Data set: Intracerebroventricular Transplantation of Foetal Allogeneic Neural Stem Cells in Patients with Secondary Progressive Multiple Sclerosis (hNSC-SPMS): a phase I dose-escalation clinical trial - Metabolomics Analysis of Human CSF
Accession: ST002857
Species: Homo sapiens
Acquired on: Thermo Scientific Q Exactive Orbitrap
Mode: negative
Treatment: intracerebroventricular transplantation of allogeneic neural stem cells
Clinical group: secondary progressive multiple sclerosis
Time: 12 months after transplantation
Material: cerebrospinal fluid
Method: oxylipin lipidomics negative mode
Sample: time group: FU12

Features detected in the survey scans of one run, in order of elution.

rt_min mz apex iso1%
0.60 526.8639 5.5e4 -
0.60 465.8760 5.3e4 -
0.60 392.8953 4.8e4 -
0.60 304.9480 4.5e4 -
0.61 468.8963 3.2e5 -
0.61 400.9092 1.6e5 -
0.61 332.9219 1.3e5 -
0.61 485.0352 1.1e5 -
0.61 445.0544 9.6e4 -
0.61 513.0410 8.6e4 -
0.61 717.0042 8.5e4 -
0.62 488.8870 2.8e5 -
0.62 420.8997 2.7e5 -
0.62 254.9168 2.5e5 -
0.62 173.1035 1.9e5 -
0.62 322.9043 1.3e5 -
0.62 186.9287 2.4e5 -
0.62 426.8302 2.4e5 -
0.62 350.9455 1.9e5 -
0.63 244.8880 3.0e5 -
0.63 232.8967 2.7e5 -
0.63 660.6618 2.1e5 -
0.63 654.6716 2.1e5 -
0.63 176.8998 3.0e5 -
0.63 206.9079 2.8e5 -
0.63 334.8516 2.8e5 -
0.63 294.8148 2.8e5 -
0.63 292.8180 2.7e5 -
0.63 716.6243 2.7e5 -
0.63 342.9135 2.5e5 -
0.63 714.6274 2.4e5 -
0.63 260.9635 2.4e5 -
0.63 264.8671 2.4e5 -
0.63 282.9580 2.2e5 -
0.63 398.8749 2.0e5 -
0.63 208.9049 1.9e5 -
0.63 270.9801 1.8e5 -
0.63 302.8468 1.8e5 -
0.63 304.8436 1.2e5 -
0.64 476.7572 2.7e5 -
0.64 334.8820 2.5e5 -
0.64 644.6422 2.2e5 -
0.64 754.5260 2.2e5 -
0.64 708.5923 2.2e5 -
0.64 264.9274 2.1e5 -
0.64 574.7487 1.9e5 -
0.64 400.8720 1.9e5 -
0.64 766.5509 1.9e5 -
0.64 764.5548 1.9e5 -
0.64 350.8111 1.9e5 -
0.64 180.0586 1.8e5 -
0.64 468.7253 1.7e5 -
0.64 292.8529 1.7e5 -
0.64 594.6717 1.6e5 -
0.64 652.6302 1.6e5 -
0.64 632.7064 1.6e5 -
0.64 350.7766 1.4e5 -
0.64 360.8051 1.1e5 -
0.64 596.6223 3.0e5 -
0.64 213.0488 2.8e5 -
0.64 704.5991 2.6e5 -
0.64 274.9263 2.6e5 -
0.64 266.8641 2.5e5 -
0.64 564.7191 2.3e5 -
0.64 478.7072 2.3e5 -
0.64 322.8257 1.9e5 -
0.64 214.9700 1.8e5 -
0.64 480.7044 1.8e5 -
0.64 516.7893 1.8e5 -
0.64 308.0987 1.6e5 -
0.64 224.8647 1.6e5 -
0.64 536.6665 1.6e5 -
0.64 718.6212 1.4e5 -
0.64 606.6509 1.4e5 -
0.64 633.5935 1.4e5 -
0.64 392.8406 1.4e5 -
0.64 586.6409 1.3e5 -
0.64 762.5598 1.2e5 -
0.64 682.6331 1.2e5 -
0.65 294.8036 3.4e5 -
0.65 526.6838 3.1e5 -
0.65 756.5225 2.4e5 -
0.65 700.5592 2.4e5 -
0.65 324.8228 2.3e5 -
0.65 663.5717 2.2e5 53
0.65 408.7699 2.2e5 -
0.65 120.9535 2.1e5 -
0.65 296.8008 2.1e5 -
0.65 594.6250 2.0e5 -
0.65 131.0343 1.8e5 -
0.65 538.6628 1.8e5 -
0.65 257.0753 1.7e5 -
0.65 252.9012 1.7e5 -
0.65 598.6202 1.6e5 -
0.65 446.8051 1.5e5 -
0.65 164.9085 1.3e5 -
0.65 262.9605 1.1e5 -
0.65 634.6137 2.9e5 -
0.65 642.6011 2.9e5 -
0.65 194.9724 2.4e5 -
0.65 659.5554 2.0e5 -
0.65 412.7177 1.6e5 -
0.66 518.6522 2.6e5 -
0.66 748.4901 2.5e5 -
0.66 658.5562 2.3e5 -
0.66 316.7910 2.3e5 -
0.66 600.5973 2.1e5 -
0.66 590.5891 1.8e5 -
0.66 712.4997 1.6e5 -
0.66 254.8985 1.5e5 -
0.66 342.7795 1.3e5 -
0.66 747.4920 1.2e5 -
0.66 744.4981 3.4e5 -
0.66 260.9792 3.2e5 -
0.66 434.8547 3.2e5 -
0.66 612.7249 2.5e5 -
0.66 657.5584 2.4e5 -
0.66 141.9176 2.2e5 -
0.66 599.5999 2.1e5 -
0.66 672.6809 1.4e5 -
0.67 318.9376 3.3e5 -
0.67 554.7662 3.2e5 -
0.67 530.6314 2.9e5 -
0.67 692.5274 2.3e5 -
0.67 656.5593 1.7e5 -
0.67 601.5966 1.6e5 -
0.67 710.5028 1.5e5 -
0.67 460.6938 1.2e5 -
0.67 692.5741 1.1e5 -
0.67 656.5145 2.9e5 -
0.67 670.6841 2.7e5 -
0.67 593.5866 2.5e5 -
0.67 380.8903 2.4e5 -
0.67 587.5736 2.2e5 -
0.67 629.5330 2.1e5 -
0.67 683.5204 2.1e5 -
0.67 711.5018 2.1e5 -
0.67 770.4597 2.0e5 -
0.67 769.4614 2.0e5 -
0.67 704.5092 1.9e5 -
0.67 614.7218 1.9e5 -
0.67 262.9761 1.9e5 -
0.67 682.5223 1.8e5 -
0.67 312.7969 1.6e5 -
0.67 352.7624 1.4e5 -
0.68 638.5181 2.9e5 -
0.68 340.7366 2.9e5 -
0.68 741.4809 2.7e5 -
0.68 492.8136 2.7e5 -
0.68 706.4837 2.5e5 -
0.68 763.4461 2.4e5 -
0.68 112.9217 2.3e5 -
0.68 624.7367 2.2e5 -
0.68 108.9006 2.2e5 -
0.68 662.5279 2.1e5 -
0.68 306.7624 2.0e5 -
0.68 739.4847 1.8e5 -
0.68 466.6817 1.7e5 -
0.68 719.1495 1.7e5 -
0.68 400.7382 1.7e5 -
0.68 392.7064 1.7e5 -
0.68 464.6420 3.1e5 -
0.68 684.4947 3.1e5 49
0.68 456.6543 3.1e5 -
0.68 582.5565 3.0e5 -
0.68 256.8352 2.8e5 -
0.68 655.5396 2.7e5 68
0.68 658.5118 2.3e5 61
0.68 404.6862 2.2e5 -
0.68 219.0334 2.0e5 -
0.68 702.5115 1.7e5 -
0.68 277.0507 1.7e5 -
0.68 110.8976 1.6e5 -
0.68 532.6294 1.5e5 -
0.68 768.4385 1.3e5 -
0.68 524.5976 1.2e5 -
0.69 634.5690 2.8e5 -
0.69 596.5821 2.8e5 -
0.69 240.9816 2.8e5 -
0.69 514.6132 2.7e5 -
0.69 304.7650 2.7e5 -
0.69 472.6732 2.6e5 -
0.69 624.5838 2.6e5 -
0.69 268.3384 2.5e5 -
0.69 681.5247 2.4e5 -
0.69 271.2639 2.3e5 -
0.69 423.0738 2.2e5 -
0.69 248.8033 2.1e5 -
0.69 346.7276 2.0e5 -
0.69 524.6406 1.8e5 -
0.69 799.4397 1.7e5 -
0.69 582.5997 1.6e5 -
0.69 185.9806 1.4e5 -
0.69 594.5850 3.2e5 -
0.69 215.3617 3.0e5 -
0.69 644.5532 3.0e5 -
0.69 632.5285 2.9e5 -
0.69 672.5145 2.9e5 -
0.69 314.7942 2.6e5 -
0.69 598.5565 2.6e5 -
